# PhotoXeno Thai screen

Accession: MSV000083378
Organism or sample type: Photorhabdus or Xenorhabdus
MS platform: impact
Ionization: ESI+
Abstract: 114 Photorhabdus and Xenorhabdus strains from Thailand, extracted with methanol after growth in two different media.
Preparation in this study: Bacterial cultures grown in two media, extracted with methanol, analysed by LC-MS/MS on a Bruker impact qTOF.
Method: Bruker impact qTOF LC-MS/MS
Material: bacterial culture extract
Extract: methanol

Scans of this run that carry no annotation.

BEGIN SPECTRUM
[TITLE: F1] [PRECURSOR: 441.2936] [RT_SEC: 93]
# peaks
158.964 ... 129
164.921 ... 61
175.034 ... 63
178.060 ... 31
197.100 ... 28
204.060 ... 32
226.948 ... 59
235.102 ... 35
236.033 ... 999
237.035 ... 98
238.029 ... 37
254.076 ... 52
304.020 ... 76
311.011 ... 27
315.158 ... 69
335.100 ... 29
349.142 ... 31
441.295 ... 561
END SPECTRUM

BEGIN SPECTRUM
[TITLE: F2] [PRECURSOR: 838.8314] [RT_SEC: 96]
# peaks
158.964 ... 214
175.033 ... 227
226.951 ... 999
236.033 ... 88
294.941 ... 139
311.008 ... 199
340.035 ... 146
340.099 ... 98
362.925 ... 504
372.006 ... 124
430.913 ... 447
448.161 ... 88
476.940 ... 88
492.063 ... 83
503.188 ... 98
514.999 ... 114
566.891 ... 368
633.946 ... 121
END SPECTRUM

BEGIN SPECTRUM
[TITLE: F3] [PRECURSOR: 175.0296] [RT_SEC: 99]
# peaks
100.113 ... 74
101.002 ... 999
101.115 ... 50
105.040 ... 71
106.989 ... 79
108.070 ... 66
117.070 ... 140
119.051 ... 47
120.080 ... 87
123.089 ... 82
127.052 ... 113
128.063 ... 134
129.069 ... 69
130.066 ... 108
134.069 ... 55
155.058 ... 71
162.091 ... 97
163.122 ... 66
END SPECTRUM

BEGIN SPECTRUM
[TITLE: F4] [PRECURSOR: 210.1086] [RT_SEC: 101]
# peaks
98.059 ... 209
103.053 ... 251
105.069 ... 663
107.048 ... 637
115.053 ... 491
117.056 ... 118
120.080 ... 186
121.076 ... 115
128.063 ... 222
129.069 ... 606
131.049 ... 512
132.080 ... 999
133.064 ... 839
134.068 ... 148
135.089 ... 93
136.100 ... 230
150.091 ... 798
151.123 ... 636
END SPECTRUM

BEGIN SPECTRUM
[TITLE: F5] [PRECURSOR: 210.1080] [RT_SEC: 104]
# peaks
103.053 ... 146
105.069 ... 554
115.053 ... 215
117.057 ... 210
120.079 ... 154
128.061 ... 211
129.069 ... 562
132.080 ... 793
133.064 ... 999
134.067 ... 83
136.099 ... 192
138.128 ... 81
150.091 ... 711
151.093 ... 84
151.122 ... 326
157.066 ... 84
174.093 ... 98
183.149 ... 89
END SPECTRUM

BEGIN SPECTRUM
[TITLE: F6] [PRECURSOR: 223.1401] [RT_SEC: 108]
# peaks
95.048 ... 219
103.053 ... 120
105.070 ... 67
109.074 ... 66
119.049 ... 256
123.043 ... 181
133.075 ... 120
134.095 ... 152
136.075 ... 999
147.043 ... 72
159.044 ... 103
161.106 ... 179
165.054 ... 140
167.154 ... 101
190.077 ... 121
191.086 ... 485
192.090 ... 199
210.075 ... 160
END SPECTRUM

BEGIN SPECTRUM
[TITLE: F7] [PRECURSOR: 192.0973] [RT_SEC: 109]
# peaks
98.059 ... 999
99.062 ... 54
102.053 ... 220
103.053 ... 45
104.052 ... 877
105.069 ... 64
116.049 ... 233
130.064 ... 70
132.079 ... 41
133.031 ... 379
135.042 ... 40
144.044 ... 298
144.065 ... 284
150.058 ... 114
162.055 ... 138
163.087 ... 151
164.107 ... 81
189.068 ... 62
END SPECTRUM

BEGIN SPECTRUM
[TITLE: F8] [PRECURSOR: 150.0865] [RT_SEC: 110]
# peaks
95.059 ... 101
102.912 ... 88
103.053 ... 999
105.044 ... 252
105.069 ... 221
107.060 ... 145
108.067 ... 454
118.053 ... 129
119.072 ... 95
120.042 ... 104
121.072 ... 110
122.080 ... 79
123.093 ... 186
126.072 ... 101
128.080 ... 123
131.049 ... 186
135.030 ... 126
135.092 ... 214
END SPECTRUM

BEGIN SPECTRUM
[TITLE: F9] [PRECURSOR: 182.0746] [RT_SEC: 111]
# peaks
95.971 ... 126
96.938 ... 137
97.967 ... 395
101.002 ... 999
106.064 ... 270
108.987 ... 237
113.963 ... 183
115.052 ... 266
120.078 ... 176
121.075 ... 190
123.059 ... 140
123.094 ... 288
134.954 ... 151
135.090 ... 280
140.992 ... 137
146.061 ... 176
149.118 ... 133
163.086 ... 180
END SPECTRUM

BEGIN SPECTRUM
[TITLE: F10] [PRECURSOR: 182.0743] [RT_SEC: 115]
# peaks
95.059 ... 203
96.043 ... 155
97.968 ... 603
101.002 ... 999
101.076 ... 124
103.053 ... 179
107.058 ... 110
113.963 ... 169
115.051 ... 127
118.063 ... 141
121.077 ... 214
123.093 ... 172
124.066 ... 117
124.967 ... 138
135.104 ... 190
141.061 ... 117
154.176 ... 117
172.102 ... 121
END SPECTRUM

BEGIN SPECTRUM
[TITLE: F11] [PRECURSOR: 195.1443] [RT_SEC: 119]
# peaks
98.059 ... 320
104.052 ... 242
105.070 ... 226
107.008 ... 208
107.049 ... 338
120.042 ... 233
124.111 ... 397
131.062 ... 192
133.065 ... 316
136.109 ... 276
144.067 ... 208
154.074 ... 242
163.059 ... 261
164.106 ... 999
169.133 ... 484
176.108 ... 248
191.085 ... 729
192.089 ... 493
END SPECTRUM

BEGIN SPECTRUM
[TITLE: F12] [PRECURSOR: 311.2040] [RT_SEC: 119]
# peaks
167.154 ... 332
168.157 ... 34
195.149 ... 999
196.152 ... 109
223.144 ... 149
224.147 ... 21
END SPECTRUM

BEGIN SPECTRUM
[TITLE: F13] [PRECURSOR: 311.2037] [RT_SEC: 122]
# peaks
150.128 ... 22
167.154 ... 331
168.158 ... 36
195.149 ... 999
196.152 ... 114
223.144 ... 148
END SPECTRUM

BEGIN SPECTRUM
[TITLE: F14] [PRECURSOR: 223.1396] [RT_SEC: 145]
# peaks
103.060 ... 105
108.042 ... 110
118.064 ... 342
118.925 ... 107
118.996 ... 115
122.059 ... 182
122.083 ... 146
129.945 ... 100
133.074 ... 503
134.082 ... 105
134.955 ... 289
163.122 ... 120
165.070 ... 207
190.076 ... 268
191.085 ... 764
192.091 ... 309
207.076 ... 138
210.076 ... 999
END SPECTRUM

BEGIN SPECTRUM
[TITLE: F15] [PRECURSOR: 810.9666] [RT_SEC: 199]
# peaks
126.054 ... 181
128.070 ... 251
138.055 ... 519
139.057 ... 49
146.081 ... 70
168.066 ... 185
170.081 ... 738
171.085 ... 56
188.092 ... 999
189.095 ... 103
200.056 ... 54
204.087 ... 125
218.066 ... 214
405.151 ... 86
421.146 ... 159
423.161 ... 48
608.229 ... 145
609.234 ... 54
END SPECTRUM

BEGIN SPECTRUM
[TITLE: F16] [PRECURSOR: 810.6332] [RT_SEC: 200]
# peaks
126.055 ... 75
128.070 ... 69
138.055 ... 244
168.066 ... 146
170.081 ... 424
171.085 ... 40
186.076 ... 39
188.092 ... 999
189.095 ... 101
204.087 ... 145
218.066 ... 156
236.076 ... 34
405.150 ... 103
421.145 ... 223
422.149 ... 36
423.161 ... 84
608.228 ... 355
609.232 ... 105
END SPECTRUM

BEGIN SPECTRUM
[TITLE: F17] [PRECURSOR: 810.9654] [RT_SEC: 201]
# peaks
126.054 ... 67
128.070 ... 85
138.054 ... 227
168.066 ... 167
170.081 ... 440
186.076 ... 43
188.092 ... 999
189.095 ... 97
204.087 ... 127
218.066 ... 143
236.076 ... 52
405.150 ... 111
421.145 ... 232
422.149 ... 40
423.161 ... 89
608.229 ... 363
609.232 ... 119
810.972 ... 45
END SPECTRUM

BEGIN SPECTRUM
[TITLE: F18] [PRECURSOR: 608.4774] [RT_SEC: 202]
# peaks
96.043 ... 121
110.059 ... 66
111.044 ... 57
126.055 ... 302
128.070 ... 426
138.054 ... 999
139.058 ... 90
146.081 ... 150
168.066 ... 215
170.081 ... 895
171.084 ... 91
188.092 ... 909
189.095 ... 82
200.055 ... 109
204.087 ... 99
218.066 ... 236
405.152 ... 58
421.145 ... 104
END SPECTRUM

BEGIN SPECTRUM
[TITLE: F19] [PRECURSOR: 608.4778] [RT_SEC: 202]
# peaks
126.054 ... 113
128.070 ... 140
138.055 ... 502
146.081 ... 58
168.065 ... 249
170.081 ... 481
171.083 ... 44
186.076 ... 43
188.092 ... 999
189.095 ... 100
200.055 ... 40
204.087 ... 90
218.066 ... 159
405.150 ... 102
406.157 ... 57
421.147 ... 159
423.160 ... 85
608.482 ... 200
END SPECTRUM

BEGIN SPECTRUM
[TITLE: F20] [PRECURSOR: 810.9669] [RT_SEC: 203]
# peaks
126.054 ... 61
128.070 ... 72
138.055 ... 258
168.065 ... 157
170.081 ... 403
188.092 ... 999
189.095 ... 94
204.087 ... 132
218.066 ... 124
236.077 ... 46
387.139 ... 30
405.150 ... 103
421.145 ... 211
422.149 ... 34
423.161 ... 78
608.229 ... 371
609.233 ... 110
810.970 ... 40
END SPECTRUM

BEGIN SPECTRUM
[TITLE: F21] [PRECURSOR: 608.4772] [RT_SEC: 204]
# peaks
126.055 ... 68
128.070 ... 131
138.054 ... 554
139.059 ... 44
146.082 ... 58
168.066 ... 308
170.081 ... 522
171.085 ... 51
188.092 ... 999
189.096 ... 87
200.056 ... 36
204.087 ... 103
218.066 ... 146
236.076 ... 62
405.150 ... 120
421.145 ... 189
423.161 ... 87
608.482 ... 160
END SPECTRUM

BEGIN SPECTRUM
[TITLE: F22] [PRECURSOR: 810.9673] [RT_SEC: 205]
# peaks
126.054 ... 52
128.070 ... 89
138.054 ... 247
168.066 ... 184
170.081 ... 431
186.076 ... 33
188.092 ... 999
189.095 ... 91
204.087 ... 125
218.066 ... 132
236.077 ... 39
405.151 ... 106
421.146 ... 219
422.149 ... 41
423.160 ... 73
608.229 ... 369
609.233 ... 112
810.971 ... 50
END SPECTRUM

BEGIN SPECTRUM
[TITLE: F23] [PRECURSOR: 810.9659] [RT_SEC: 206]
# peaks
126.055 ... 58
128.070 ... 63
138.055 ... 231
168.065 ... 158
170.081 ... 412
186.076 ... 39
188.092 ... 999
189.095 ... 80
204.087 ... 119
218.066 ... 121
236.076 ... 43
405.151 ... 104
421.145 ... 198
422.149 ... 39
423.161 ... 96
608.229 ... 372
609.232 ... 98
810.971 ... 55
END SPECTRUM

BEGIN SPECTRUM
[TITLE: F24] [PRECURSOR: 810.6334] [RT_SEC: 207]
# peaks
126.054 ... 173
128.070 ... 241
138.054 ... 447
146.081 ... 74
168.066 ... 161
170.081 ... 688
171.085 ... 59
186.076 ... 53
188.092 ... 999
189.095 ... 82
200.055 ... 53
204.087 ... 140
218.066 ... 202
405.150 ... 88
421.146 ... 153
423.160 ... 61
608.229 ... 151
609.232 ... 51
END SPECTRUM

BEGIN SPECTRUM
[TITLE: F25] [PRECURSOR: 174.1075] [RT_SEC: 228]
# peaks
95.048 ... 269
98.996 ... 160
101.002 ... 495
103.054 ... 320
108.996 ... 174
115.053 ... 674
116.005 ... 217
117.054 ... 160
117.070 ... 500
118.071 ... 245
125.008 ... 193
128.061 ... 551
128.105 ... 966
129.070 ... 283
130.065 ... 655
132.101 ... 999
157.064 ... 269
158.070 ... 184
END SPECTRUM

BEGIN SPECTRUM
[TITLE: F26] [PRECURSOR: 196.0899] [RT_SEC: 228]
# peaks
105.072 ... 304
107.048 ... 872
116.976 ... 431
120.080 ... 289
121.050 ... 289
123.089 ... 269
124.112 ... 289
135.043 ... 335
147.091 ... 325
148.035 ... 299
150.092 ... 385
151.092 ... 396
151.124 ... 421
154.071 ... 999
164.106 ... 629
169.134 ... 274
191.087 ... 350
192.091 ... 365
END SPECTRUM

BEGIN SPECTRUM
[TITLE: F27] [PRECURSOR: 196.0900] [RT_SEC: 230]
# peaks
97.991 ... 343
98.059 ... 318
103.053 ... 363
105.045 ... 376
107.048 ... 677
108.063 ... 198
123.090 ... 310
124.111 ... 429
133.066 ... 210
135.043 ... 248
135.091 ... 297
149.070 ... 194
150.090 ... 595
154.072 ... 425
161.108 ... 351
164.107 ... 999
176.110 ... 293
192.091 ... 235
END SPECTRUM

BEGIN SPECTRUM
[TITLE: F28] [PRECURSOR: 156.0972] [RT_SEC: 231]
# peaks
99.053 ... 98
102.045 ... 157
103.053 ... 999
105.043 ... 408
107.047 ... 470
110.083 ... 126
115.054 ... 215
116.008 ... 86
116.975 ... 193
117.055 ... 107
118.066 ... 91
127.051 ... 86
128.050 ... 88
128.062 ... 86
129.110 ... 126
131.051 ... 246
132.052 ... 105
143.073 ... 348
END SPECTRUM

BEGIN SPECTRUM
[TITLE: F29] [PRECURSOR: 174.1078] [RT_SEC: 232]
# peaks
103.053 ... 27
116.058 ... 21
117.068 ... 27
128.060 ... 30
128.106 ... 888
129.110 ... 106
130.064 ... 22
132.101 ... 999
133.104 ... 53
END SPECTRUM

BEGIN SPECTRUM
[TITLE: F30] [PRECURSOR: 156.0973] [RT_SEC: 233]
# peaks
95.047 ... 121
98.095 ... 39
100.941 ... 37
102.044 ... 76
103.053 ... 999
104.057 ... 95
105.043 ... 262
106.991 ... 51
115.053 ... 90
117.056 ... 46
117.071 ... 41
122.081 ... 50
123.090 ... 43
128.108 ... 43
131.047 ... 208
143.072 ... 129
144.078 ... 46
156.094 ... 54
END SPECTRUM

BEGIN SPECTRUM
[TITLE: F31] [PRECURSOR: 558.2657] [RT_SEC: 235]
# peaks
97.990 ... 34
166.054 ... 45
168.069 ... 68
212.059 ... 632
213.063 ... 63
230.070 ... 352
231.073 ... 51
243.171 ... 23
248.081 ... 90
272.079 ... 47
297.147 ... 77
303.119 ... 43
315.158 ... 45
343.152 ... 22
385.165 ... 999
386.169 ... 209
403.175 ... 452
404.179 ... 101
END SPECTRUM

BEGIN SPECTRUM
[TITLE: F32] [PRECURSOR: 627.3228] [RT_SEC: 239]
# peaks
166.055 ... 20
168.069 ... 42
212.059 ... 323
213.062 ... 27
230.070 ... 223
231.073 ... 20
248.080 ... 42
281.116 ... 44
299.129 ... 33
317.137 ... 25
385.166 ... 163
386.170 ... 24
403.175 ... 71
454.222 ... 999
455.226 ... 233
456.227 ... 36
472.234 ... 93
END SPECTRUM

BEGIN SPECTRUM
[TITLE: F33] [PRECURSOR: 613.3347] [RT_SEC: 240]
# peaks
243.171 ... 26
257.106 ... 24
371.176 ... 110
371.734 ... 62
372.178 ... 26
372.233 ... 32
412.241 ... 31
422.224 ... 30
438.246 ... 115
439.247 ... 32
440.234 ... 999
441.236 ... 182
442.241 ... 34
END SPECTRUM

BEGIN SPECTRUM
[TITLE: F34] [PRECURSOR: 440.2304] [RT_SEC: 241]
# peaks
196.094 ... 564
197.098 ... 65
265.152 ... 999
266.155 ... 159
440.233 ... 22
END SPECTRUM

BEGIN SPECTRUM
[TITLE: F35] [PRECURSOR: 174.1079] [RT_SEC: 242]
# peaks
97.063 ... 65
114.965 ... 25
115.074 ... 35
116.050 ... 26
128.061 ... 40
128.107 ... 999
129.109 ... 116
132.101 ... 932
133.105 ... 58
147.090 ... 24
172.076 ... 31
END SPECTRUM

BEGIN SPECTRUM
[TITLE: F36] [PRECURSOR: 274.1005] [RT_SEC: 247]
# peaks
100.109 ... 111
103.053 ... 168
105.070 ... 145
107.047 ... 170
107.060 ... 120
114.090 ... 154
116.069 ... 89
118.051 ... 369
120.081 ... 122
130.065 ... 109
167.079 ... 86
182.096 ... 165
184.074 ... 109
196.095 ... 392
209.107 ... 999
210.112 ... 183
255.113 ... 483
256.114 ... 113
END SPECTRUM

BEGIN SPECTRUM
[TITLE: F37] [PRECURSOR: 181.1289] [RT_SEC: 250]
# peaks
96.043 ... 125
97.990 ... 75
101.002 ... 63
107.060 ... 239
111.091 ... 87
119.059 ... 114
120.068 ... 346
121.076 ... 604
122.083 ... 484
123.089 ... 69
124.111 ... 78
126.129 ... 60
135.091 ... 999
136.098 ... 414
137.104 ... 65
138.080 ... 51
153.136 ... 52
163.087 ... 75
END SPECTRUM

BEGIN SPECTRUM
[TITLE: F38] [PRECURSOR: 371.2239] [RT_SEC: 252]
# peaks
97.992 ... 62
122.026 ... 499
128.106 ... 115
132.101 ... 72
133.085 ... 354
134.027 ... 622
136.062 ... 53
168.070 ... 95
183.074 ... 72
196.094 ... 999
197.097 ... 124
197.129 ... 73
198.071 ... 54
205.128 ... 68
212.059 ... 101
230.069 ... 80
240.070 ... 114
331.129 ... 91
END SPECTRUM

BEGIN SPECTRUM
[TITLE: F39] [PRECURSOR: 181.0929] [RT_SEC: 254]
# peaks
95.059 ... 28
101.002 ... 28
101.017 ... 24
107.059 ... 162
108.067 ... 27
108.080 ... 35
109.078 ... 21
119.061 ... 58
120.067 ... 328
121.075 ... 410
122.082 ... 233
123.086 ... 37
135.091 ... 999
136.098 ... 484
137.105 ... 60
142.065 ... 22
159.033 ... 27
163.088 ... 50
END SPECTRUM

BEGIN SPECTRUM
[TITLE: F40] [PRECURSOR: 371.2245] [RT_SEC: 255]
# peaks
122.026 ... 710
128.106 ... 357
129.102 ... 311
130.063 ... 250
133.085 ... 500
134.026 ... 999
141.022 ... 222
167.057 ... 271
168.070 ... 188
175.119 ... 316
177.057 ... 177
193.096 ... 209
195.150 ... 333
209.102 ... 217
215.106 ... 173
240.068 ... 256
243.083 ... 175
270.145 ... 267
END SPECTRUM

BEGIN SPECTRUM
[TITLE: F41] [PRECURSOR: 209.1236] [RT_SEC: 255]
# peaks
96.044 ... 60
98.059 ... 42
105.069 ... 30
110.059 ... 382
111.062 ... 44
111.091 ... 75
117.056 ... 28
118.065 ... 45
120.043 ... 58
120.080 ... 50
137.047 ... 30
138.128 ... 37
139.086 ... 999
140.089 ... 87
154.072 ... 52
164.071 ... 139
173.037 ... 29
183.149 ... 30
END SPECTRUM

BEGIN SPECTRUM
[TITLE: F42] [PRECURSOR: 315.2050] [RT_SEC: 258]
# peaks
112.087 ... 70
116.069 ... 55
128.106 ... 331
130.064 ... 77
141.066 ... 88
142.097 ... 73
156.102 ... 53
162.974 ... 32
175.119 ... 148
183.087 ... 69
201.097 ... 70
209.128 ... 101
229.146 ... 45
235.008 ... 100
251.152 ... 112
255.136 ... 84
284.172 ... 37
315.209 ... 999
END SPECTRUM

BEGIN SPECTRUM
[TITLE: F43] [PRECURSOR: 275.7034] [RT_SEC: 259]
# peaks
95.060 ... 96
100.074 ... 32
100.111 ... 255
112.086 ... 139
114.090 ... 999
115.094 ... 50
120.080 ... 56
134.956 ... 30
142.086 ... 244
143.093 ... 33
191.087 ... 44
192.094 ... 99
203.083 ... 25
205.100 ... 22
213.160 ... 35
220.089 ... 76
225.170 ... 24
231.149 ... 30
END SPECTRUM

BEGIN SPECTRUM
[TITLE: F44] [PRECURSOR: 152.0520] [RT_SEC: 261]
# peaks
96.050 ... 245
97.988 ... 229
102.929 ... 250
103.052 ... 999
104.056 ... 367
105.043 ... 224
108.065 ... 173
110.016 ... 153
110.034 ... 347
120.988 ... 158
123.053 ... 138
124.076 ... 184
126.970 ... 158
131.049 ... 229
134.093 ... 127
135.029 ... 591
136.097 ... 168
141.049 ... 133
END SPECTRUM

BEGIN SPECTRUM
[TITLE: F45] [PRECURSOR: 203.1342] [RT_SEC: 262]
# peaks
102.053 ... 263
102.090 ... 999
103.075 ... 230
105.072 ... 333
113.008 ... 253
115.054 ... 211
122.074 ... 211
122.096 ... 183
123.005 ... 249
128.061 ... 235
132.080 ... 239
133.078 ... 239
137.103 ... 244
140.053 ... 192
155.061 ... 596
158.081 ... 211
190.078 ... 333
192.094 ... 178
END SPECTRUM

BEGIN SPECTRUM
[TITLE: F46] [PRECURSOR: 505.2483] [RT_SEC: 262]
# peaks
98.058 ... 65
116.069 ... 42
139.086 ... 100
152.057 ... 564
167.155 ... 121
195.149 ... 987
196.152 ... 140
221.126 ... 89
223.144 ... 999
224.147 ... 247
230.137 ... 54
235.114 ... 57
242.062 ... 49
246.144 ... 46
248.148 ... 40
306.183 ... 187
315.213 ... 58
367.202 ... 58
END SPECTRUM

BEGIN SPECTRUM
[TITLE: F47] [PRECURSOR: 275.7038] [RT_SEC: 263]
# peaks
95.060 ... 51
100.111 ... 510
101.114 ... 29
112.086 ... 200
114.090 ... 999
115.094 ... 58
142.086 ... 613
143.089 ... 49
185.165 ... 42
192.092 ... 32
196.132 ... 22
199.144 ... 32
213.159 ... 237
214.163 ... 42
220.088 ... 75
225.171 ... 159
244.214 ... 49
275.707 ... 25
END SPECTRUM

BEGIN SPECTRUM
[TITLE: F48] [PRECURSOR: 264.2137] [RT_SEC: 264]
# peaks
104.052 ... 82
114.090 ... 999
115.095 ... 64
128.106 ... 122
133.031 ... 67
142.086 ... 515
149.071 ... 66
150.057 ... 163
150.129 ... 202
177.066 ... 108
185.165 ... 152
192.093 ... 66
195.077 ... 69
202.193 ... 107
213.159 ... 292
217.075 ... 64
220.090 ... 81
262.098 ... 281
END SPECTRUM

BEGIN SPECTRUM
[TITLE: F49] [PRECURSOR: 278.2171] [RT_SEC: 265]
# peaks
100.111 ... 249
112.086 ... 120
114.091 ... 620
142.086 ... 420
185.164 ... 42
191.086 ... 48
192.094 ... 303
193.097 ... 51
203.086 ... 160
204.092 ... 60
205.101 ... 166
206.104 ... 44
213.160 ... 118
220.088 ... 999
221.092 ... 157
225.171 ... 56
235.112 ... 142
244.212 ... 105
END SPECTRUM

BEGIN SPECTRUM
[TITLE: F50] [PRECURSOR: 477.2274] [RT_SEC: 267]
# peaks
95.059 ... 132
105.068 ... 90
116.069 ... 93
140.082 ... 94
144.080 ... 102
146.063 ... 98
167.155 ... 162
169.062 ... 94
188.071 ... 162
195.150 ... 93
197.128 ... 156
220.086 ... 160
234.033 ... 92
234.074 ... 135
240.096 ... 98
339.075 ... 129
396.191 ... 151
477.231 ... 999
END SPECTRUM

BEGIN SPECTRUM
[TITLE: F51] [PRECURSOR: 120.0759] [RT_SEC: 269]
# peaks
95.048 ... 289
102.044 ... 68
103.053 ... 999
104.057 ... 34
105.042 ... 109
105.950 ... 31
106.045 ... 122
118.064 ... 126
END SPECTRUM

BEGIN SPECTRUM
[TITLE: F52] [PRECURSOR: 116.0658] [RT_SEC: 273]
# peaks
95.048 ... 94
102.046 ... 53
103.053 ... 999
104.056 ... 163
105.043 ... 473
106.125 ... 31
END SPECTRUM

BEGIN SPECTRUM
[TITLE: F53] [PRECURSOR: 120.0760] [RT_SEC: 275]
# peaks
95.049 ... 71
102.044 ... 130
103.053 ... 999
103.980 ... 25
104.055 ... 82
105.045 ... 186
106.047 ... 31
117.057 ... 22
118.065 ... 45
END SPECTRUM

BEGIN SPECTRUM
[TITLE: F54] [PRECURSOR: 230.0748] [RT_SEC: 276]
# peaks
97.989 ... 926
99.084 ... 257
103.054 ... 357
104.054 ... 218
105.068 ... 273
111.000 ... 223
115.054 ... 318
116.002 ... 273
120.080 ... 999
121.081 ... 218
125.071 ... 508
130.087 ... 262
132.101 ... 904
141.070 ... 424
142.989 ... 268
155.060 ... 949
202.077 ... 329
209.075 ... 234
END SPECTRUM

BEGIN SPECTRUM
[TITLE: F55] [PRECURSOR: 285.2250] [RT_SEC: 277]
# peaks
100.075 ... 34
114.091 ... 999
115.094 ... 64
120.080 ... 26
131.129 ... 58
141.113 ... 81
142.086 ... 605
143.089 ... 48
156.113 ... 27
185.165 ... 135
213.160 ... 242
214.163 ... 29
227.186 ... 131
244.213 ... 607
245.216 ... 79
285.228 ... 32
END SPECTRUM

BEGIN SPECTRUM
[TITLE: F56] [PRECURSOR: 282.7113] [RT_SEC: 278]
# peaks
100.075 ... 34
114.091 ... 999
115.094 ... 64
131.128 ... 55
141.113 ... 79
142.086 ... 620
143.089 ... 47
156.113 ... 27
185.165 ... 135
213.160 ... 242
214.163 ... 27
220.088 ... 29
227.186 ... 132
244.213 ... 606
245.216 ... 76
END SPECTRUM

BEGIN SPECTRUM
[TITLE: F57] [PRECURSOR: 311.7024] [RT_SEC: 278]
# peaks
112.075 ... 323
113.071 ... 235
114.090 ... 285
120.082 ... 219
128.106 ... 999
136.973 ... 194
139.085 ... 526
140.071 ... 344
166.089 ... 204
195.148 ... 338
197.129 ... 219
208.106 ... 341
220.109 ... 417
230.078 ... 463
231.169 ... 313
254.198 ... 539
278.151 ... 216
309.182 ... 301
END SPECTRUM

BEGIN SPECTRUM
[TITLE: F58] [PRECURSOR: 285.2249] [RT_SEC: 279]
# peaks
100.075 ... 34
114.090 ... 999
115.094 ... 64
131.128 ... 53
141.113 ... 91
142.086 ... 634
143.089 ... 54
156.113 ... 27
185.165 ... 145
213.160 ... 248
214.163 ... 34
227.186 ... 130
244.213 ... 646
245.216 ... 81
285.229 ... 43
END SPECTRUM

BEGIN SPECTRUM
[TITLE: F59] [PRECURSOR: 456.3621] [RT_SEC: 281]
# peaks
114.090 ... 908
133.086 ... 963
134.025 ... 211
141.113 ... 152
142.085 ... 822
171.124 ... 154
177.112 ... 283
185.165 ... 261
188.071 ... 202
195.149 ... 348
213.161 ... 499
223.143 ... 175
244.213 ... 497
285.228 ... 999
285.728 ... 146
326.248 ... 194
357.300 ... 236
456.367 ... 917
END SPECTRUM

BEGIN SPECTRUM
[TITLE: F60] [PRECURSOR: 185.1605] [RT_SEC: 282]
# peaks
97.969 ... 696
98.947 ... 251
100.930 ... 844
115.054 ... 599
116.060 ... 393
118.064 ... 851
118.941 ... 297
120.078 ... 799
128.060 ... 284
128.963 ... 367
131.050 ... 419
131.071 ... 297
136.041 ... 258
136.094 ... 348
142.068 ... 342
143.071 ... 999
168.066 ... 309
183.086 ... 303
END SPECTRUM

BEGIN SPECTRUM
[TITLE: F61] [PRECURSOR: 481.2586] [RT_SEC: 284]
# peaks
100.038 ... 127
116.073 ... 181
120.081 ... 197
128.107 ... 115
134.026 ... 176
156.100 ... 136
164.084 ... 163
191.117 ... 147
195.149 ... 280
217.120 ... 176
221.130 ... 210
223.144 ... 303
233.166 ... 190
249.092 ... 190
279.099 ... 127
293.146 ... 115
300.100 ... 140
481.263 ... 999
END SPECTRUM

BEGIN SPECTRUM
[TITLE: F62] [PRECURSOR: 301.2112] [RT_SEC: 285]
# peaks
114.091 ... 545
115.095 ... 42
118.068 ... 999
119.071 ... 49
120.065 ... 39
128.106 ... 53
131.128 ... 42
141.113 ... 52
142.086 ... 393
165.103 ... 37
213.160 ... 125
217.137 ... 174
223.144 ... 48
227.186 ... 120
244.213 ... 438
245.132 ... 59
245.215 ... 48
276.185 ... 39
END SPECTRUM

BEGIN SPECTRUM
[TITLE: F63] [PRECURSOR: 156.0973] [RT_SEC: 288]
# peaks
98.099 ... 140
98.947 ... 166
106.989 ... 140
109.991 ... 135
115.054 ... 458
115.963 ... 125
116.066 ... 130
116.974 ... 245
117.057 ... 198
122.084 ... 156
128.061 ... 234
129.057 ... 151
130.064 ... 473
131.072 ... 135
132.045 ... 166
137.023 ... 999
147.041 ... 146
147.105 ... 156
END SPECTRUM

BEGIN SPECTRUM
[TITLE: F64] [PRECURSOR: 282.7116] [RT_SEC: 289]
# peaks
100.111 ... 139
105.069 ... 56
114.091 ... 407
128.107 ... 184
142.086 ... 269
191.085 ... 71
192.093 ... 334
193.098 ... 72
203.085 ... 127
205.101 ... 181
213.160 ... 56
220.088 ... 999
220.145 ... 250
221.092 ... 214
235.112 ... 127
244.214 ... 211
258.230 ... 64
262.166 ... 69
END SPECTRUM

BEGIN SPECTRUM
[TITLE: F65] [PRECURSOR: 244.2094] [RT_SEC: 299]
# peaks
95.059 ... 79
95.085 ... 282
100.073 ... 98
100.113 ... 93
103.054 ... 105
105.069 ... 97
107.085 ... 136
109.101 ... 83
110.070 ... 757
111.043 ... 999
111.079 ... 65
112.074 ... 65
120.081 ... 160
135.056 ... 72
154.070 ... 133
172.112 ... 66
195.150 ... 65
196.134 ... 103
END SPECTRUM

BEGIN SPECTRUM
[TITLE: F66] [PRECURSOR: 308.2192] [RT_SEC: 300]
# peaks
100.111 ... 109
110.069 ... 38
114.091 ... 999
115.093 ... 63
118.068 ... 666
119.071 ... 35
120.064 ... 37
128.107 ... 95
141.113 ... 54
142.086 ... 700
143.089 ... 64
156.101 ... 53
185.163 ... 25
227.184 ... 83
244.213 ... 271
245.216 ... 39
255.171 ... 33
276.187 ... 26
END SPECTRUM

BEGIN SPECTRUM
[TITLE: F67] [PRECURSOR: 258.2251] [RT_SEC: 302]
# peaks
95.059 ... 174
95.084 ... 343
97.028 ... 125
100.111 ... 400
103.053 ... 107
109.062 ... 106
109.099 ... 121
110.070 ... 999
111.044 ... 159
123.116 ... 116
126.089 ... 329
134.955 ... 131
135.091 ... 122
156.075 ... 234
164.081 ... 205
165.140 ... 115
207.088 ... 136
208.070 ... 119
END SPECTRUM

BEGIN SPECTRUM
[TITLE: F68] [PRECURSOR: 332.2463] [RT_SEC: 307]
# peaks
100.111 ... 61
112.086 ... 286
114.091 ... 928
115.094 ... 72
139.086 ... 189
142.086 ... 999
143.090 ... 84
185.165 ... 196
189.040 ... 85
196.133 ... 122
213.159 ... 409
220.168 ... 113
225.171 ... 212
227.176 ... 125
244.213 ... 119
255.170 ... 86
276.711 ... 61
326.244 ... 411
END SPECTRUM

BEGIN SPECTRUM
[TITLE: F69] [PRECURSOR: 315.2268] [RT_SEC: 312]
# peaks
100.111 ... 470
102.066 ... 58
114.091 ... 420
118.068 ... 999
119.071 ... 55
128.106 ... 528
129.108 ... 40
133.085 ... 91
141.113 ... 47
142.086 ... 232
156.102 ... 330
173.129 ... 44
217.136 ... 50
227.185 ... 56
231.153 ... 78
244.213 ... 328
258.229 ... 100
315.230 ... 72
END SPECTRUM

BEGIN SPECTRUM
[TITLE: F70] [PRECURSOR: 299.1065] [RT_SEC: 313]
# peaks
100.111 ... 999
101.114 ... 56
114.091 ... 181
120.080 ... 39
128.106 ... 621
129.109 ... 53
131.129 ... 35
141.113 ... 26
142.086 ... 43
156.102 ... 179
199.180 ... 22
227.176 ... 47
241.203 ... 50
258.229 ... 171
259.232 ... 26
END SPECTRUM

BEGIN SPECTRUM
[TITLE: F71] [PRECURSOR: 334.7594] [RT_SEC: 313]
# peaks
100.111 ... 350
112.086 ... 261
114.091 ... 978
128.106 ... 288
142.086 ... 999
151.086 ... 405
156.102 ... 265
171.149 ... 204
185.129 ... 132
185.165 ... 115
199.144 ... 135
210.149 ... 89
213.160 ... 191
225.171 ... 158
227.177 ... 177
244.213 ... 243
312.229 ... 147
326.244 ... 158
END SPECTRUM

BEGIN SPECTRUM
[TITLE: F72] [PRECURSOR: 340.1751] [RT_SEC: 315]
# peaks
100.075 ... 35
100.111 ... 42
112.086 ... 50
114.091 ... 999
115.094 ... 59
141.113 ... 84
142.086 ... 935
143.089 ... 77
185.165 ... 241
196.133 ... 45
213.160 ... 327
214.163 ... 40
227.181 ... 54
244.213 ... 318
245.216 ... 41
255.170 ... 76
326.244 ... 288
327.248 ... 53
END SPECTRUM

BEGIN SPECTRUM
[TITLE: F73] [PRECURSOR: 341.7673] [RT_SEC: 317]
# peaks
100.111 ... 38
114.091 ... 992
115.094 ... 61
141.113 ... 93
142.086 ... 999
143.089 ... 79
185.165 ... 261
196.133 ... 41
213.160 ... 375
214.163 ... 41
227.183 ... 57
244.213 ... 355
245.216 ... 44
255.170 ... 82
326.244 ... 367
327.247 ... 65
340.261 ... 61
341.771 ... 143
END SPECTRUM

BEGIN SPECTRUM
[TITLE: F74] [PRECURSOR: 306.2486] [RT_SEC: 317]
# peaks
100.111 ... 999
101.114 ... 63
128.106 ... 250
129.110 ... 22
156.102 ... 141
199.181 ... 25
227.176 ... 50
244.213 ... 26
258.229 ... 106
END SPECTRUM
